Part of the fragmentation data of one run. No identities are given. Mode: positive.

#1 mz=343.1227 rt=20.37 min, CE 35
m/z|abundance
162.844|2407
181.023|692
324.808|10000

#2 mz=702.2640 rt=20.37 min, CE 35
m/z|abundance
201.243|10000
666.991|1218
682.018|2798
684.768|2930

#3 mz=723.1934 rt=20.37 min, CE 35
m/z|abundance
381.190|10000
461.747|3279
482.730|1250
531.311|2379
603.028|4133
618.906|2345

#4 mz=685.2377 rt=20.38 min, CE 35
m/z|abundance
251.300|2930
272.038|10000
431.069|2812
649.992|3071

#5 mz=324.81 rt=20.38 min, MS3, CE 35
m/z|abundance
90.012|10000
253.079|9521

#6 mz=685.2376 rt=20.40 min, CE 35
m/z|abundance
540.208|10000
543.466|1724
647.079|1599
652.259|5034
666.913|1973

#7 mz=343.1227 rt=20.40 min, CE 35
m/z|abundance
162.900|1202
324.310|1796
325.007|10000

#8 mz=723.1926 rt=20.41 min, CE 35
m/z|abundance
381.114|10000

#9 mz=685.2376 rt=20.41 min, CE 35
m/z|abundance
343.815|3601
371.271|6699
569.828|7036
668.263|10000

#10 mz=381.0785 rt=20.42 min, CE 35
m/z|abundance
222.245|3293
320.831|4795
339.810|1158
359.992|870
363.064|10000
374.408|1926

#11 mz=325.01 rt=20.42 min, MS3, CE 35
m/z|abundance
127.037|5063
145.056|4775
162.249|1814
162.906|10000
214.734|1220
281.252|5898

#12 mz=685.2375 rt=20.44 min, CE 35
m/z|abundance
324.783|8877
342.906|6753
376.330|1321
429.799|565
487.105|3267
504.361|1260
517.791|610
648.825|568
654.403|2705
666.991|10000

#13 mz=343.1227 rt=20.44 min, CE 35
m/z|abundance
162.875|1643
324.849|10000

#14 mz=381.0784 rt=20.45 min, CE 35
m/z|abundance
307.139|3191
321.150|4355
335.094|6973
363.010|10000

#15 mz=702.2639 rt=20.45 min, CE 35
m/z|abundance
425.947|5767
473.852|10000
628.135|7266

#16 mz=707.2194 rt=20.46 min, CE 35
m/z|abundance
365.277|10000
366.267|8984

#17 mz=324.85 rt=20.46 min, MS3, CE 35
m/z|abundance
127.108|7588
163.147|2688
193.110|3892
282.979|2234
307.006|10000

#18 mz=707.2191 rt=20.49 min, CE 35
m/z|abundance
365.174|10000
366.209|7119

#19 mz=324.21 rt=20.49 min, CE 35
m/z|abundance
268.182|10000

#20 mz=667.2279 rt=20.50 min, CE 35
m/z|abundance
486.677|6392
569.002|2036
648.697|10000

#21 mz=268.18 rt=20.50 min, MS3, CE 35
m/z|abundance
212.019|10000
252.072|645

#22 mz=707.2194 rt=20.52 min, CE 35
m/z|abundance
365.163|10000
366.279|7905

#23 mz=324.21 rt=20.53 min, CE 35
m/z|abundance
268.167|10000

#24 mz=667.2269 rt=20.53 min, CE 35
m/z|abundance
306.964|404
486.079|2515
486.848|4229
505.356|405
649.059|10000

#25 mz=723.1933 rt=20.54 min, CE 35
m/z|abundance
381.164|1254
382.298|9863
514.478|3838
522.766|10000
675.478|6084

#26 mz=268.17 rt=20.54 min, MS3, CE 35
m/z|abundance
212.130|10000
252.207|1051

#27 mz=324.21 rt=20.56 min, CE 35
m/z|abundance
268.140|10000

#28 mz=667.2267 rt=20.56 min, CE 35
m/z|abundance
249.882|10000
486.128|6118
649.039|5439

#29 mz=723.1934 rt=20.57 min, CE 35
m/z|abundance
270.077|3718
633.137|10000
688.279|4495

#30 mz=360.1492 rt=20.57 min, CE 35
m/z|abundance
162.797|576
281.091|988
343.258|1305
344.012|10000
353.353|1523

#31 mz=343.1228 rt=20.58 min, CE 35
m/z|abundance
162.816|1334
163.831|676
280.833|407
313.372|1227
326.109|10000

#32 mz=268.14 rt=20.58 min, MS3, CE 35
m/z|abundance
212.062|10000
252.179|575

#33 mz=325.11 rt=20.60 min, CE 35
m/z|abundance
162.959|458
213.221|472
268.097|4148
269.165|10000
288.901|839
307.159|435

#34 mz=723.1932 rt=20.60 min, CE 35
m/z|abundance
324.847|5430
381.063|7505
382.285|5112
565.932|1924
607.693|10000

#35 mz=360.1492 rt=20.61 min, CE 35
m/z|abundance
263.106|797
272.311|649
281.138|645
324.834|808
325.869|1432
343.294|2421
344.062|10000
353.189|2756

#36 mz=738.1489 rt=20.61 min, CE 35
m/z|abundance
229.014|510
275.178|673
379.157|857
436.092|961
456.191|10000
558.240|948
616.832|698
677.846|731
679.160|3157
720.158|2920

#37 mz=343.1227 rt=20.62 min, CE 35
m/z|abundance
181.974|5532
272.243|1334
302.963|2585
326.131|10000

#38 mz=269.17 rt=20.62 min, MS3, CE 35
m/z|abundance
212.403|4419
213.101|10000
253.236|909

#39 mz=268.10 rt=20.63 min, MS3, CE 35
m/z|abundance
212.155|10000
252.129|765

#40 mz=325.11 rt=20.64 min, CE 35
m/z|abundance
268.194|6235
269.242|10000
270.919|751
289.046|541

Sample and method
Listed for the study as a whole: food metagenome, blank sample
MS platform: LTQ-FT (Thermo Fisher Scientific)
Sample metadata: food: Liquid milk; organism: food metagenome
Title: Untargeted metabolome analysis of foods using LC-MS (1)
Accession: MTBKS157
